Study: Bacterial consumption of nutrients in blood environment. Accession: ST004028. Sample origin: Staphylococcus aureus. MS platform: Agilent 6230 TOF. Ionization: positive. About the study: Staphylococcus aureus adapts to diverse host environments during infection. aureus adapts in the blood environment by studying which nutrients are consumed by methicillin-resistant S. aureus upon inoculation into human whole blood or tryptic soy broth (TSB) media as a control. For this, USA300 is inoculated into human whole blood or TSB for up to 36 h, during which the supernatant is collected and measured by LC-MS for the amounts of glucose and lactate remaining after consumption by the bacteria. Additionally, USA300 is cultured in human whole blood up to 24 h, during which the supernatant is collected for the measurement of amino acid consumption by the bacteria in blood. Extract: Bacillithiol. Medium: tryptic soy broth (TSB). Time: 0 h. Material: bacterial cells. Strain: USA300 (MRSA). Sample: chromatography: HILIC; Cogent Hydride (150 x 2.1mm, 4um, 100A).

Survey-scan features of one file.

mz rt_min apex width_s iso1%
327.254 1.16 1.1e5 8 -
208.101 1.16 7.3e4 8 -
308.271 1.16 4.1e4 7 -
447.134 1.16 3.8e4 8 -
680.482 1.17 3.4e5 16 44
313.237 1.17 8.4e4 5 -
385.297 1.17 7.8e4 9 -
401.292 1.17 6.0e4 9 -
473.348 1.17 5.1e4 9 -
726.465 1.19 3.4e5 16 48
685.438 1.19 2.7e5 16 44
743.479 1.19 1.9e5 16 52
371.281 1.19 1.0e5 6 26
139.112 1.19 9.4e4 9 -
349.298 1.19 8.5e4 9 -
513.141 1.19 7.9e4 5 -
459.337 1.19 7.8e4 10 -
487.360 1.19 3.9e4 24 -
708.513 1.21 1.2e5 11 -
429.323 1.21 9.1e4 10 30
244.195 1.21 8.9e4 10 -
250.179 1.21 8.1e4 5 -
216.197 1.21 7.3e4 15 -
357.266 1.21 5.8e4 8 27
59.050 1.22 1.4e7 49 -
117.091 1.22 8.1e6 49 -
792.608 1.22 3.0e6 19 55
100.076 1.22 2.2e6 48 -
105.090 1.22 8.2e5 49 -
88.075 1.22 7.8e5 49 -
75.044 1.22 3.7e5 47 3
133.087 1.22 2.5e5 47 -
89.061 1.22 2.4e5 47 -
143.118 1.22 2.0e5 33 -
147.103 1.22 2.0e5 47 -
307.252 1.22 1.7e5 10 -
121.118 1.22 1.6e5 61 -
75.078 1.22 1.4e5 47 -
784.540 1.22 1.2e5 20 51
107.106 1.22 1.0e5 49 -
415.307 1.22 1.0e5 4 -
736.543 1.22 9.6e4 18 54
83.060 1.22 8.0e4 49 -
329.234 1.22 7.5e4 8 -
271.192 1.22 7.4e4 7 -
148.130 1.22 7.3e4 42 -
172.175 1.22 6.0e4 10 -
162.147 1.22 4.9e4 30 -
328.288 1.22 4.2e4 32 -
113.096 1.24 9.9e4 11 -
701.411 1.24 6.9e4 13 48
783.501 1.26 6.2e4 14 -
229.144 1.27 1.4e5 9 -
183.082 1.27 1.3e5 11 -
207.162 1.27 1.1e5 14 -
174.117 1.27 9.4e4 8 -
200.169 1.27 5.9e4 4 -
915.601 1.27 4.9e4 7 53
224.189 1.27 4.4e4 13 -
901.587 1.27 4.1e4 6 52
279.163 1.27 3.7e4 186 -
192.071 1.29 1.8e5 4 -
145.123 1.29 1.1e5 10 -
127.111 1.29 8.8e4 12 -
218.157 1.29 6.3e4 5 -
130.159 1.31 9.3e6 25 10
102.091 1.31 1.1e6 48 7
367.243 1.31 5.1e5 14 26
171.186 1.31 2.9e5 24 -
295.291 1.31 2.2e5 4 -
160.134 1.31 2.0e5 30 -
163.133 1.31 1.6e5 9 12
73.065 1.31 1.1e5 46 -
133.119 1.31 1.1e5 44 -
188.202 1.31 1.1e5 24 -
516.248 1.31 9.7e4 16 41
131.106 1.31 8.7e4 47 -
297.288 1.31 8.3e4 5 -
109.101 1.31 8.1e4 11 -
503.359 1.31 6.8e4 4 -
445.318 1.31 6.2e4 6 -
517.373 1.31 5.4e4 5 -
55.053 1.31 4.7e4 30 -
57.069 1.31 4.4e4 34 -
561.400 1.31 3.9e4 6 -
177.149 1.31 3.8e4 30 -
111.116 1.32 8.7e5 16 9
84.080 1.32 7.1e5 48 -
129.125 1.32 5.2e5 13 -
170.155 1.32 2.1e5 16 -
471.277 1.32 1.3e5 7 28
187.171 1.32 1.2e5 16 -
116.105 1.32 1.1e5 29 -
172.132 1.32 8.0e4 15 -
69.069 1.34 9.9e4 18 -
149.117 1.34 7.2e4 18 -
929.617 1.34 4.9e4 17 -
81.031 1.36 2.7e5 22 -
537.399 1.36 1.7e5 21 -
139.073 1.36 1.6e5 28 -
